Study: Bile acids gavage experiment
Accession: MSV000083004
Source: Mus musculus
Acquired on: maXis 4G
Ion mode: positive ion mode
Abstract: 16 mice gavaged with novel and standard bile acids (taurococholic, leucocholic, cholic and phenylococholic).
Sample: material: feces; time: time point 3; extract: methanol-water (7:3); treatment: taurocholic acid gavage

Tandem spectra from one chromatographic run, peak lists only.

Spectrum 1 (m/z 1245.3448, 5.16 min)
MZ, Abund
391.2847, 0.14
426.3203, 0.28
427.3260, 0.11
431.2755, 0.36
632.4120, 0.13
817.5746, 0.20
836.5563, 0.54
837.0600, 0.73
837.5617, 0.47
838.0579, 0.17
838.5558, 0.12
839.5615, 1.00
840.5627, 0.40
841.5721, 0.08

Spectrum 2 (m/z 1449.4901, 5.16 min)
MZ, Abund
391.2829, 0.14
426.3210, 0.25
817.5731, 0.43
818.5788, 0.15
836.5577, 0.87
837.0576, 0.74
837.5635, 0.56
838.0615, 0.23
839.5627, 1.00
840.5727, 0.55
841.5723, 0.21
1040.7084, 0.21
1041.2003, 0.28
1041.7170, 0.18

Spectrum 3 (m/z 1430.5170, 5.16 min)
MZ, Abund
373.2683, 0.08
391.2837, 0.09
431.2728, 0.03
817.4750, 0.03
817.5789, 1.00
818.4964, 0.04
818.5848, 0.51
819.5971, 0.14

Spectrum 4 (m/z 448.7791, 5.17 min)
MZ, Abund
147.1198, 0.10
149.1351, 0.07
159.1186, 0.17
161.1337, 0.11
177.1295, 0.07
181.1222, 0.07
199.1503, 0.08
216.1041, 0.09
337.2504, 0.08
355.2612, 0.43
356.2660, 0.15
373.2726, 0.15
429.2274, 0.28
447.2390, 1.00

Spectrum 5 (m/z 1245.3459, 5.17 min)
MZ, Abund
309.2432, 0.09
391.2806, 0.09
426.3259, 0.22
431.2726, 0.40
432.2790, 0.19
449.2817, 0.06
818.5735, 0.09
836.5667, 0.10
836.9940, 0.07
837.0475, 0.11
837.5194, 0.06
837.5723, 0.14
839.5618, 1.00
840.5726, 0.18

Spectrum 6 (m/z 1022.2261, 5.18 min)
MZ, Abund
356.2601, 0.08
373.2737, 0.55
374.2680, 0.17
391.2834, 1.00
392.2859, 0.32
520.2639, 0.12
614.1808, 0.08
614.2740, 0.10
616.2227, 0.24
616.2908, 0.09
618.2374, 0.18
817.5854, 0.40
818.5851, 0.24
819.5884, 0.16

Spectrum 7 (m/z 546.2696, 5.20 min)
MZ, Abund
85.0322, 0.07
123.0476, 0.22
144.1058, 0.03
147.0468, 0.05
177.0914, 0.04
215.1392, 0.03
277.2163, 0.11
278.2242, 0.03
305.2083, 0.52
306.2155, 0.12
407.2413, 0.13
466.3132, 1.00
467.3193, 0.27
544.3265, 0.04

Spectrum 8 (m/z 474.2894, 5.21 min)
MZ, Abund
144.1052, 0.05
159.1193, 0.06
337.2527, 0.05
355.2630, 0.10
356.2644, 0.04
431.2733, 1.00
432.2770, 0.37
433.2720, 0.08
448.2517, 0.06
449.2782, 0.05
465.2464, 0.05
471.2373, 0.05
472.3088, 0.08
474.2946, 0.11

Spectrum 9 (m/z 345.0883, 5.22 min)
MZ, Abund
98.0112, 0.04
110.0765, 0.04
144.0950, 0.04
145.0859, 0.04
157.0977, 0.05
166.0660, 0.06
167.0698, 0.07
170.0975, 0.04
182.0569, 0.06
183.0629, 0.06
194.0578, 0.10
211.0555, 0.04
228.0476, 1.00
229.0514, 0.13

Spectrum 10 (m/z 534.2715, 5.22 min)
MZ, Abund
355.2569, 0.10
429.2259, 0.19
447.2436, 0.60
448.2466, 0.22
465.2525, 1.00
466.2520, 0.17
467.2557, 0.12
483.2676, 0.26
484.2537, 0.18
493.2502, 0.09
511.2597, 0.09
512.2614, 0.07
531.3500, 0.22
532.3355, 0.11

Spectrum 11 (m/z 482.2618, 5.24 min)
MZ, Abund
86.1026, 0.14
120.0841, 0.08
126.1306, 0.09
132.0825, 0.10
158.0981, 0.32
160.0776, 0.16
160.1157, 0.08
169.1375, 0.10
176.1085, 1.00
177.1121, 0.11
188.1462, 0.36
245.1631, 0.12
289.1907, 0.29
290.1917, 0.09

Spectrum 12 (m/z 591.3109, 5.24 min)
MZ, Abund
177.0564, 0.19
180.0989, 0.17
183.0278, 0.42
201.0407, 0.14
208.0633, 0.14
301.0968, 0.17
343.1640, 0.15
345.1411, 0.19
353.2437, 0.12
373.2719, 0.12
413.2635, 1.00
414.2687, 0.48
432.2753, 0.11
461.2521, 0.11

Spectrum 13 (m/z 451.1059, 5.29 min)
MZ, Abund
145.0334, 0.22
146.0377, 0.06
149.0656, 0.06
151.1141, 0.07
167.0766, 0.06
177.0098, 0.07
177.0558, 1.00
178.0637, 0.09
201.0000, 0.06
219.0179, 0.10
261.0261, 0.10
353.0556, 0.08
355.2569, 0.12
437.0720, 0.07

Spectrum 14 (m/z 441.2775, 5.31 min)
MZ, Abund
107.0895, 0.13
121.1085, 0.13
122.0680, 0.11
133.1084, 0.10
135.1151, 0.10
146.0626, 0.09
149.0636, 0.11
230.0382, 0.09
263.0799, 0.59
264.0908, 0.13
281.0879, 0.11
322.2715, 0.10
351.2558, 0.20
441.2805, 1.00

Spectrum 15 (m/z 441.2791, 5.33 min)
MZ, Abund
93.0769, 0.06
95.0900, 0.08
107.0529, 0.06
107.0856, 0.08
109.1042, 0.11
121.1088, 0.06
137.0627, 0.08
143.0902, 0.07
149.0976, 0.09
184.0756, 0.11
263.0797, 0.17
309.0916, 0.08
335.1896, 0.07
441.2808, 1.00

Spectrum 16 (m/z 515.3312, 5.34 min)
MZ, Abund
133.1038, 0.10
163.1140, 0.09
177.0935, 0.08
184.0742, 0.11
189.1629, 0.09
195.0975, 0.10
291.1845, 0.10
335.1733, 0.09
355.2590, 0.15
411.2097, 0.09
447.2422, 0.15
513.2664, 0.18
513.3150, 0.13
515.3322, 1.00

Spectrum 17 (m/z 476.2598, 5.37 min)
MZ, Abund
121.1001, 0.05
147.1187, 0.04
353.2406, 0.06
355.2624, 1.00
356.2649, 0.23
371.2558, 0.04
373.2719, 0.06
389.2650, 0.07
432.2819, 0.06
447.2406, 0.36
448.2406, 0.08
463.2404, 0.07
465.2530, 0.70
466.2542, 0.22

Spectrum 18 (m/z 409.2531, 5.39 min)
MZ, Abund
128.0752, 0.13
133.1046, 0.11
135.1173, 0.11
147.1198, 0.11
149.1360, 0.22
173.1363, 0.08
176.1188, 0.12
177.1279, 0.09
215.1451, 0.09
263.0826, 0.13
353.2483, 0.12
362.3021, 0.30
363.3131, 0.12
409.2540, 1.00

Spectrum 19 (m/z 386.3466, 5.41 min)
MZ, Abund
93.0750, 0.20
95.0893, 0.12
109.1071, 0.08
131.0871, 0.08
135.1209, 0.10
147.1182, 0.11
149.1310, 0.13
184.2075, 0.13
202.2160, 0.11
230.2103, 0.24
350.3019, 1.00
351.3064, 0.30
367.3275, 0.32
384.2416, 0.15

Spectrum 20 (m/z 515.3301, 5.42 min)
MZ, Abund
156.0793, 0.06
162.0569, 0.06
184.0729, 0.05
185.0690, 0.04
189.1687, 0.04
195.0997, 0.12
196.1008, 0.07
225.1148, 0.05
393.1214, 0.07
431.2446, 0.06
445.2133, 0.04
449.2570, 0.05
513.3215, 0.11
515.3294, 1.00

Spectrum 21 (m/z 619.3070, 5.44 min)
MZ, Abund
148.0068, 0.36
180.1023, 0.12
395.2530, 0.20
409.1516, 0.12
476.2453, 0.13
477.9882, 0.29
484.2481, 0.33
502.2543, 0.27
503.2610, 0.17
520.2671, 0.24
522.2629, 0.19
540.0046, 0.39
558.0182, 0.12
619.3107, 1.00

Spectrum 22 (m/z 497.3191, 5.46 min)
MZ, Abund
102.0604, 0.15
133.1032, 0.18
145.1026, 0.15
161.1303, 0.12
184.0747, 0.24
195.1183, 0.10
211.1466, 0.13
213.1670, 0.18
247.1301, 0.10
333.1447, 0.11
357.1983, 0.17
413.2665, 0.18
463.2704, 0.13
497.3182, 1.00

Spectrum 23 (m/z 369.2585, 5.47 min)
MZ, Abund
95.0898, 0.13
105.0750, 0.12
107.0915, 0.07
123.1224, 0.06
131.0868, 0.11
143.0900, 0.07
147.1142, 0.08
169.1079, 0.06
171.1281, 0.06
173.1288, 0.07
193.0458, 0.06
228.0530, 0.06
264.9194, 0.07
369.2576, 1.00

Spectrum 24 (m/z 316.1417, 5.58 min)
MZ, Abund
109.1069, 0.05
120.0864, 0.04
121.0942, 0.08
124.0780, 0.11
137.1002, 0.04
138.0974, 0.10
180.1030, 1.00
181.1091, 0.13
204.0289, 0.04
222.0456, 0.05
224.0596, 0.08
240.0555, 0.16
242.0745, 0.05
258.0654, 0.14

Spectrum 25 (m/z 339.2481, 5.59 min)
MZ, Abund
120.0841, 0.09
121.0921, 0.10
138.0950, 0.08
180.1033, 1.00
181.1060, 0.18
196.0632, 0.06
204.0361, 0.06
206.0489, 0.11
214.0736, 0.06
224.0603, 0.09
240.0545, 0.33
242.0695, 0.50
243.0719, 0.08
258.0662, 0.14

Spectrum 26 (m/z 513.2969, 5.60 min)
MZ, Abund
177.1322, 0.08
180.1026, 1.00
181.1087, 0.20
251.1387, 0.08
303.1654, 0.30
305.1904, 0.09
329.1167, 0.10
339.2479, 0.09
347.1227, 0.17
349.1398, 0.11
365.1387, 0.24
367.1535, 0.30
413.2642, 0.09
511.2932, 0.41

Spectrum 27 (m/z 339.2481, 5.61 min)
MZ, Abund
121.0950, 0.06
138.0924, 0.10
180.1042, 1.00
181.1076, 0.12
196.0635, 0.12
204.0320, 0.09
206.0471, 0.16
214.0741, 0.07
224.0583, 0.25
240.0532, 0.17
241.0631, 0.06
242.0702, 0.37
243.0708, 0.06
258.0623, 0.16

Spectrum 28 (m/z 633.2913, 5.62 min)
MZ, Abund
180.1047, 0.82
303.1744, 0.23
329.1161, 0.18
347.1259, 0.65
359.1301, 0.24
365.1360, 1.00
366.1416, 0.15
367.1534, 0.43
456.2118, 0.17
508.2046, 0.32
510.2215, 0.38
536.2281, 0.25
537.2440, 0.17
631.2805, 0.38

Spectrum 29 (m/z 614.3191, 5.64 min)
MZ, Abund
180.1029, 0.55
202.0841, 0.15
208.0626, 0.15
303.1692, 0.34
304.1731, 0.09
305.1841, 0.07
313.1497, 1.00
314.1556, 0.11
315.1675, 0.20
325.1521, 0.72
326.1530, 0.12
327.1668, 0.12
490.2305, 0.05
508.2092, 0.05

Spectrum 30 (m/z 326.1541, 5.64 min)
MZ, Abund
91.0586, 0.12
98.1031, 0.07
109.1055, 0.07
124.0775, 0.19
180.1040, 1.00
185.0627, 0.10
206.0460, 0.09
224.0661, 0.09
237.0974, 0.13
240.0571, 0.09
242.0762, 0.12
255.2118, 0.07
258.0632, 0.10
282.0252, 0.13

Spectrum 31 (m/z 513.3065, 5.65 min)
MZ, Abund
123.0457, 0.06
180.1031, 1.00
181.1064, 0.17
225.1070, 0.08
303.1664, 0.20
329.1119, 0.06
347.1235, 0.13
349.1399, 0.06
357.2716, 0.07
365.1390, 0.22
366.1401, 0.09
367.1551, 0.18
465.2633, 0.06
511.2986, 0.23

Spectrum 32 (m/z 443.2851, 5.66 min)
MZ, Abund
85.0359, 0.08
145.1071, 0.11
147.1192, 0.08
159.1180, 0.08
177.1246, 0.10
189.1156, 0.08
205.0831, 0.10
228.0477, 0.10
235.1054, 0.12
247.1353, 0.08
327.0725, 0.10
429.2322, 0.12
441.2819, 0.21
443.2854, 1.00

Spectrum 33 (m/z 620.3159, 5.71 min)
MZ, Abund
202.0865, 0.12
230.0428, 1.00
313.1537, 0.15
315.1663, 0.12
316.1721, 0.06
325.1562, 0.09
477.9909, 0.10
484.2435, 0.08
502.2537, 0.07
520.2716, 0.07
540.0086, 0.18
558.0172, 0.08
617.3273, 0.07
620.3201, 0.27

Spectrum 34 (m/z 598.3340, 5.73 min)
MZ, Abund
162.0571, 1.00
163.0614, 0.06
180.1031, 0.82
181.1070, 0.17
190.0510, 0.45
191.0531, 0.07
208.0604, 0.45
209.0621, 0.06
213.1622, 0.04
303.1676, 0.08
337.2490, 0.06
355.2583, 0.11
356.2634, 0.05
462.2631, 0.07

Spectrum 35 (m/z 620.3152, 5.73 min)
MZ, Abund
148.0045, 0.05
202.0846, 0.05
230.0413, 1.00
231.0479, 0.09
313.1505, 0.05
314.1580, 0.04
315.1658, 0.05
395.2650, 0.05
413.2693, 0.04
477.9809, 0.05
502.2561, 0.04
540.0019, 0.09
558.0115, 0.05
620.3176, 0.36

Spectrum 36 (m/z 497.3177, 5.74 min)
MZ, Abund
175.1150, 0.10
203.1480, 0.13
223.0909, 0.10
227.1469, 0.12
229.1623, 0.14
333.2423, 0.16
337.2097, 0.11
337.2533, 0.13
366.9375, 0.09
431.2380, 0.11
432.2349, 0.13
449.2576, 0.11
495.2616, 0.12
497.3217, 1.00

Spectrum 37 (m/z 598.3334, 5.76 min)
MZ, Abund
162.0563, 1.00
163.0580, 0.08
180.1036, 0.36
181.1056, 0.07
190.0506, 0.54
191.0537, 0.08
208.0604, 0.71
209.0644, 0.09
303.1746, 0.04
337.2542, 0.06
355.2585, 0.07
462.2658, 0.05

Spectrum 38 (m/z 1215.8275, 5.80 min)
MZ, Abund
821.5258, 0.03
823.5382, 1.00
824.5410, 0.54
825.5445, 0.14
826.5446, 0.04
1215.8315, 0.07

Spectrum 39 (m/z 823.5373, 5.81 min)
MZ, Abund
335.2173, 0.07
337.2365, 0.08
357.2766, 0.21
415.2690, 0.13
416.2902, 0.09
429.2290, 0.10
431.2728, 0.71
432.2739, 0.20
449.2527, 0.08
467.2684, 0.09
805.5262, 0.07
806.5446, 0.08
821.5269, 0.09
823.5408, 1.00

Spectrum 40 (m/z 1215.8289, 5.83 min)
MZ, Abund
358.2820, 0.04
820.5103, 0.03
821.4536, 0.06
821.5238, 0.14
822.5267, 0.12
823.5355, 1.00
824.5433, 0.52
825.4637, 0.06
825.5511, 0.16
826.5521, 0.04
827.5266, 0.04
828.5138, 0.04
1215.8333, 0.13

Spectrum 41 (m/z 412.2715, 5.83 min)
MZ, Abund
109.1051, 0.13
135.1207, 0.21
147.1192, 0.16
159.1184, 0.11
161.1353, 0.15
175.1483, 0.12
247.1680, 0.10
261.1855, 0.11
339.2648, 0.15
340.2760, 0.10
357.2766, 1.00
358.2791, 0.28
409.2553, 0.10
410.2574, 0.16

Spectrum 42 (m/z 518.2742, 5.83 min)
MZ, Abund
395.2185, 0.14
413.2343, 0.61
431.2418, 0.82
432.2462, 0.32
447.2398, 0.23
449.2558, 1.00
450.2606, 0.20
465.2532, 0.31
467.2668, 0.66
468.2709, 0.20
495.2724, 0.10
515.3327, 0.11
516.3276, 0.09
516.3765, 0.09

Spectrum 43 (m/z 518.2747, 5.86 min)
MZ, Abund
413.2312, 0.28
429.2283, 0.36
431.2442, 0.69
432.2497, 0.28
447.2413, 0.72
448.2441, 0.31
449.2053, 0.13
449.2548, 0.62
450.2597, 0.32
465.2488, 1.00
466.2520, 0.29
467.2676, 0.37
515.3231, 0.12
515.3611, 0.12

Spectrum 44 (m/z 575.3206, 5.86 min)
MZ, Abund
158.0984, 0.11
172.1183, 0.14
229.1531, 0.47
271.1814, 1.00
272.1820, 0.19
288.2071, 0.09
299.1741, 0.44
300.1766, 0.08
319.1848, 0.18
403.2059, 0.08
412.2545, 0.15
413.2638, 0.15
447.2434, 0.09
466.2548, 0.11

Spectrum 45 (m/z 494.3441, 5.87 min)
MZ, Abund
85.0343, 0.45
123.0472, 1.00
124.0478, 0.08
144.1049, 0.19
145.1098, 0.06
149.0985, 0.10
163.0755, 0.05
184.0741, 0.06
305.2468, 0.21
333.2406, 0.76
334.2389, 0.17
335.2412, 0.05
435.2762, 0.11
494.3415, 0.62

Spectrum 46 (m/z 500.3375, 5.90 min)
MZ, Abund
95.0885, 0.11
133.1095, 0.08
167.0789, 0.11
270.0302, 0.09
335.2636, 0.09
337.2528, 0.11
341.2157, 0.09
368.8654, 0.09
430.0490, 0.11
456.3105, 0.09
464.2497, 0.12
497.3267, 0.29
498.3154, 0.12
500.3434, 1.00

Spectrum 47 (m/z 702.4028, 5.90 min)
MZ, Abund
116.0757, 0.05
229.1533, 0.08
287.1750, 0.12
299.1341, 0.04
333.1790, 1.00
334.1823, 0.25
361.1768, 0.04
391.2384, 0.04
474.2577, 0.12
475.2652, 0.05
587.3427, 0.05

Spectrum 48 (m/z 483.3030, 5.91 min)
MZ, Abund
177.1234, 0.06
190.0428, 0.06
209.1157, 0.26
228.0494, 0.49
266.0316, 0.05
274.0559, 0.06
333.2313, 0.07
335.1876, 0.09
341.1288, 0.12
353.1945, 0.09
435.2304, 0.07
465.2907, 0.07
481.2926, 0.06
483.3058, 1.00

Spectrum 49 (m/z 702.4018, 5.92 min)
MZ, Abund
116.0756, 0.05
169.1358, 0.04
187.1054, 0.05
214.1369, 0.05
229.1549, 0.08
287.1712, 0.16
333.1792, 1.00
334.1795, 0.28
357.2785, 0.06
430.2386, 0.04
474.2600, 0.11
475.2729, 0.04
587.3399, 0.08
644.0101, 0.08

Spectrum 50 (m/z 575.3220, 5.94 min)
MZ, Abund
116.0757, 0.06
124.1141, 0.06
158.0994, 0.13
172.1159, 0.15
206.0975, 0.08
229.1552, 0.16
271.1800, 1.00
272.1855, 0.20
273.1835, 0.06
299.1729, 0.37
300.1770, 0.07
319.1822, 0.22
320.1876, 0.06
347.1777, 0.08

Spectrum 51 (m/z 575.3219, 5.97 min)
MZ, Abund
116.0740, 0.05
124.1157, 0.09
158.0972, 0.14
172.1166, 0.11
206.0973, 0.14
208.0664, 0.05
229.1546, 0.06
271.1801, 1.00
272.1824, 0.25
299.1743, 0.39
319.1815, 0.23
320.1796, 0.06
347.1749, 0.07
412.2570, 0.04

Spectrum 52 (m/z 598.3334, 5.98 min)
MZ, Abund
162.0564, 1.00
163.0591, 0.09
180.1039, 0.03
190.0504, 0.58
191.0546, 0.07
208.0607, 0.85
209.0647, 0.10
245.1504, 0.04
355.2614, 0.45
356.2649, 0.11

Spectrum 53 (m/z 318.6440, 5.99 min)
MZ, Abund
133.1027, 0.06
145.1017, 0.07
165.0918, 0.09
185.1337, 0.09
202.0192, 0.06
228.0525, 0.11
238.0361, 0.12
246.0050, 0.20
254.0314, 0.09
256.0481, 0.31
264.0133, 0.19
282.0276, 1.00
283.0275, 0.09
300.0392, 0.14

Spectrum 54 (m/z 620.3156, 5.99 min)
MZ, Abund
162.0562, 0.04
208.0606, 0.12
230.0414, 1.00
231.0444, 0.12
355.2616, 0.03
413.2656, 0.27
414.2673, 0.05
431.2731, 0.04
620.3160, 0.51

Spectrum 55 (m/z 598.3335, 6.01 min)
MZ, Abund
146.0630, 0.08
162.0563, 0.82
163.0604, 0.05
180.1033, 0.07
190.0506, 0.58
191.0532, 0.06
192.0647, 0.03
208.0608, 1.00
209.0632, 0.13
227.1439, 0.04
227.1810, 0.03
245.1554, 0.03
355.2626, 0.37
356.2659, 0.11

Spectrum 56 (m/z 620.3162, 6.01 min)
MZ, Abund
190.0503, 0.03
208.0592, 0.06
230.0423, 1.00
231.0455, 0.09
355.2572, 0.04
413.2635, 0.24
414.2707, 0.05
431.2743, 0.03
540.0020, 0.06
620.3151, 0.46

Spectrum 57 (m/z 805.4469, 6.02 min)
MZ, Abund
177.0589, 0.03
190.0493, 0.03
208.0599, 0.11
215.1425, 0.03
355.2561, 0.05
392.2432, 0.03
393.2597, 0.04
413.2623, 0.07
437.1904, 1.00
438.1952, 0.21
439.1991, 0.07
620.2980, 0.05
636.2785, 0.04

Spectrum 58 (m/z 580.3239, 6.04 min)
MZ, Abund
146.0621, 1.00
147.0652, 0.06
155.0852, 0.09
161.1352, 0.05
162.0564, 0.39
174.0568, 0.51
190.0485, 0.25
192.0668, 0.49
193.0710, 0.07
199.1477, 0.05
208.0593, 0.21
242.1149, 0.07
355.2615, 0.38
356.2687, 0.16

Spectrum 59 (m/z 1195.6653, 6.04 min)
MZ, Abund
162.0566, 0.04
208.0607, 1.00
209.0637, 0.13
355.2646, 0.06
563.3134, 0.04
580.3265, 0.13
581.3232, 0.04
598.3315, 0.13
599.3318, 0.05
620.3139, 0.03

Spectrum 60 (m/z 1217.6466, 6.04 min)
MZ, Abund
208.0603, 0.29
355.2597, 0.05
599.3447, 0.07
620.3146, 1.00
621.3204, 0.47
622.3162, 0.08

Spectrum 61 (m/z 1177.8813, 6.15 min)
MZ, Abund
357.2767, 0.82
358.2798, 0.22
375.2868, 0.40
376.2909, 0.11
393.2979, 0.06
767.5809, 0.11
768.5838, 0.05
785.5911, 1.00
786.5939, 0.57
787.5972, 0.15

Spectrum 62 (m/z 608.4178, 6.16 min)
MZ, Abund
339.2667, 0.06
357.2768, 1.00
358.2795, 0.25
359.2841, 0.03
412.2727, 0.03
449.2552, 0.08
467.2673, 0.07
608.4196, 0.06

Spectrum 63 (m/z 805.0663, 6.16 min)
MZ, Abund
357.2769, 0.15
358.2803, 0.04
375.2870, 0.04
410.3248, 0.10
415.2797, 1.00
416.2831, 0.18
433.2902, 0.16
434.2947, 0.03
608.4182, 0.31
608.9204, 0.26
609.4216, 0.11
609.9221, 0.04

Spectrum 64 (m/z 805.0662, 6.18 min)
MZ, Abund
357.2769, 0.16
358.2811, 0.04
375.2890, 0.04
410.3248, 0.08
415.2799, 1.00
416.2837, 0.18
433.2904, 0.16
608.4196, 0.31
608.9211, 0.25
609.4236, 0.11
609.9232, 0.03

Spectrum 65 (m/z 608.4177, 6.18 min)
MZ, Abund
339.2656, 0.07
357.2773, 1.00
358.2810, 0.25
359.2840, 0.03
412.2708, 0.03
431.2470, 0.04
449.2550, 0.09
467.2676, 0.07
608.4174, 0.04

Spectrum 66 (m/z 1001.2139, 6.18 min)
MZ, Abund
357.2761, 0.03
608.4197, 1.00
608.9208, 0.80
609.4219, 0.40
609.9244, 0.11
610.4198, 0.05
785.5966, 0.03
804.5650, 0.13
805.0703, 0.14
805.5676, 0.08
806.0714, 0.03

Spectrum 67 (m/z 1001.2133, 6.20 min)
MZ, Abund
357.2780, 0.06
608.4185, 1.00
608.9202, 0.84
609.4234, 0.34
609.9227, 0.09
610.4169, 0.07
785.5871, 0.04
804.5688, 0.10
805.0712, 0.15
805.5682, 0.08
823.5453, 0.04

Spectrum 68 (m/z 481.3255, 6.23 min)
MZ, Abund
149.0941, 0.16
175.1465, 0.09
306.2771, 0.32
307.2814, 0.11
337.2803, 0.09
357.2672, 0.12
397.2870, 0.09
413.2424, 0.07
431.2497, 0.07
435.2423, 0.18
437.2547, 0.40
438.2582, 0.18
450.2495, 0.07
481.3259, 1.00

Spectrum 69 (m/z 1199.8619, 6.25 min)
MZ, Abund
413.2637, 0.67
414.2682, 0.15
415.2792, 1.00
416.2840, 0.29
417.2855, 0.04
419.1859, 0.07
433.2905, 0.18
434.2953, 0.05
805.4596, 0.06
805.5570, 0.06
806.5659, 0.05
807.5739, 0.72
808.5760, 0.39
809.5771, 0.10

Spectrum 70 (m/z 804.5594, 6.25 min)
MZ, Abund
357.2771, 0.17
358.2790, 0.05
375.2873, 0.04
408.3112, 0.05
409.3125, 0.03
410.3230, 0.07
413.2649, 0.97
414.2675, 0.22
415.2800, 1.00
416.2824, 0.17
433.2903, 0.17
434.2965, 0.04
608.4175, 0.06
608.9203, 0.04

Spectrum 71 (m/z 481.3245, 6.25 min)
MZ, Abund
104.1107, 0.12
119.0860, 0.08
122.1057, 0.10
125.0007, 0.06
149.0989, 0.06
184.0744, 1.00
249.1804, 0.06
306.2769, 0.12
357.2721, 0.14
431.2452, 0.07
437.2594, 0.36
438.2650, 0.06
449.2573, 0.07
481.3228, 0.37

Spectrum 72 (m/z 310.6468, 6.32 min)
MZ, Abund
107.0896, 0.11
145.1030, 0.19
159.1215, 0.15
161.1259, 0.09
199.1515, 0.10
222.0462, 0.11
230.0060, 0.15
238.0375, 0.30
239.0452, 0.11
240.0547, 0.33
248.0226, 0.20
266.0322, 1.00
267.0383, 0.11
284.0448, 0.23

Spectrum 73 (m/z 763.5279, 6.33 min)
MZ, Abund
358.2648, 0.03
391.1967, 0.04
391.2450, 0.37
392.2491, 0.07
393.2592, 1.00
394.2609, 0.29
395.2686, 0.05

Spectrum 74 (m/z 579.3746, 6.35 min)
MZ, Abund
145.1057, 0.04
146.0624, 1.00
147.0666, 0.04
174.0567, 0.40
175.0593, 0.05
184.0762, 0.14
188.0713, 0.17
192.0667, 0.54
205.0945, 0.04
247.1672, 0.03
259.1710, 0.05
337.2516, 0.04
355.2614, 0.42
356.2716, 0.04

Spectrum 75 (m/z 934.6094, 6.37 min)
MZ, Abund
104.1113, 0.12
483.2442, 0.11
484.2521, 0.04
542.3192, 1.00
543.3228, 0.29
544.3245, 0.05

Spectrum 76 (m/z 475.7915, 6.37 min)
MZ, Abund
104.1110, 0.65
184.0757, 1.00
240.1000, 0.46
280.1496, 0.26
289.1533, 0.29
306.2815, 0.24
337.2022, 0.29
337.2709, 0.39
415.2828, 0.29
431.2479, 0.27
449.2541, 0.80
450.2628, 0.21
467.2603, 0.25
473.1927, 0.43

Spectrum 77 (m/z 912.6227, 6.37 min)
MZ, Abund
104.1109, 0.13
184.0750, 0.13
483.2478, 0.08
502.3276, 0.03
520.3376, 1.00
521.3419, 0.26
522.3420, 0.04
542.3201, 0.33
543.3217, 0.08

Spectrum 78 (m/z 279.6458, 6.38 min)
MZ, Abund
95.0903, 0.09
104.1114, 0.39
112.9936, 0.09
125.0034, 0.17
131.0043, 0.11
149.0147, 0.18
167.0244, 0.10
172.9540, 0.12
184.0740, 1.00
190.9654, 0.21
198.9690, 0.16
210.9687, 0.10
216.9789, 0.41
228.9772, 0.11

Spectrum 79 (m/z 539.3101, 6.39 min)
MZ, Abund
104.1110, 0.53
146.9815, 0.05
337.2707, 0.06
473.1953, 0.03
483.2449, 1.00
484.2488, 0.13
502.3273, 0.06
520.3364, 0.03

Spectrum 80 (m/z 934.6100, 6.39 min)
MZ, Abund
104.1112, 0.22
483.2467, 0.15
520.3365, 0.05
542.3213, 1.00
543.2574, 0.03
543.3187, 0.31
544.3276, 0.06

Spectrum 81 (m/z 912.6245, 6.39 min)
MZ, Abund
104.1119, 0.12
184.0741, 0.14
483.2445, 0.04
502.3353, 0.04
520.3393, 1.00
521.3417, 0.30
522.3453, 0.05
542.3211, 0.14
543.3240, 0.03

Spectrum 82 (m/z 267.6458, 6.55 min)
MZ, Abund
104.1114, 0.55
112.9969, 0.12
125.0036, 0.21
131.0049, 0.21
149.0134, 0.21
162.9484, 0.10
172.9526, 0.12
184.0744, 1.00
190.9628, 0.40
198.9660, 0.34
210.9716, 0.11
216.9787, 0.87
228.9770, 0.41
258.0382, 0.14

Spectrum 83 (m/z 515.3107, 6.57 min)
MZ, Abund
86.0999, 0.04
104.1113, 0.60
146.9837, 0.06
184.0722, 0.03
313.2728, 0.08
459.2455, 1.00
460.2479, 0.07
478.3282, 0.08
515.3088, 0.03

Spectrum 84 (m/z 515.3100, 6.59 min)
MZ, Abund
86.1028, 0.06
104.1110, 0.80
146.9803, 0.06
184.0748, 0.04
313.2732, 0.11
449.2592, 0.04
459.2456, 1.00
460.2558, 0.07
467.2661, 0.06
478.3202, 0.04
513.3098, 0.05

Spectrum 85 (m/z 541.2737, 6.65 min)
MZ, Abund
107.0895, 0.07
146.9847, 0.20
149.1328, 0.08
165.0993, 0.09
166.0838, 0.10
184.0783, 0.06
185.0347, 0.07
279.2097, 0.07
483.2384, 0.20
485.2615, 0.07
497.3495, 0.12
498.3600, 0.08
499.3829, 0.07
539.3159, 1.00

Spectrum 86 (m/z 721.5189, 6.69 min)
MZ, Abund
349.2315, 0.19
350.2383, 0.04
351.2012, 0.04
351.2481, 1.00
352.2539, 0.18
353.2609, 0.05
391.2371, 0.04
393.2592, 0.87
394.2597, 0.24
395.2640, 0.05

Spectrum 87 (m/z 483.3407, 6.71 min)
MZ, Abund
90.9823, 0.04
104.1100, 0.14
184.0723, 0.16
191.1474, 0.04
193.1240, 0.04
229.1976, 0.05
246.9985, 0.05
313.2722, 0.15
314.2753, 0.06
340.2869, 0.05
361.1353, 0.05
437.2586, 0.11
481.3209, 0.07
483.3417, 1.00

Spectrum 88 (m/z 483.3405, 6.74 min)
MZ, Abund
104.1111, 0.35
109.1052, 0.06
125.0025, 0.18
177.1275, 0.06
181.0278, 0.09
184.0746, 0.53
240.1078, 0.06
313.2736, 0.08
317.1731, 0.07
333.2445, 0.08
339.2819, 0.06
437.2701, 0.07
480.3387, 0.09
483.3424, 1.00

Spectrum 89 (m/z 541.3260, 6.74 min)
MZ, Abund
104.1112, 0.73
146.9823, 0.08
184.0746, 0.03
339.2880, 0.05
485.2623, 1.00
486.2648, 0.08
504.3456, 0.05
539.3169, 0.22

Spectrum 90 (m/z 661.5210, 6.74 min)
MZ, Abund
109.1027, 0.04
135.1206, 0.04
147.1169, 0.06
173.1166, 0.04
184.0754, 0.05
187.1439, 0.04
243.2085, 0.08
261.2179, 0.24
279.2303, 1.00
280.2347, 0.16
297.2411, 0.27
298.2448, 0.06
329.2756, 0.04
393.2563, 0.05

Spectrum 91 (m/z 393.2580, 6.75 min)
MZ, Abund
82.0795, 0.06
91.0583, 0.12
109.1027, 0.06
148.0634, 0.06
150.9549, 0.06
167.0262, 0.13
173.0647, 0.09
177.1571, 0.07
185.0503, 0.06
247.0805, 0.09
251.0558, 0.06
325.1723, 0.07
353.2050, 0.10
393.2572, 1.00
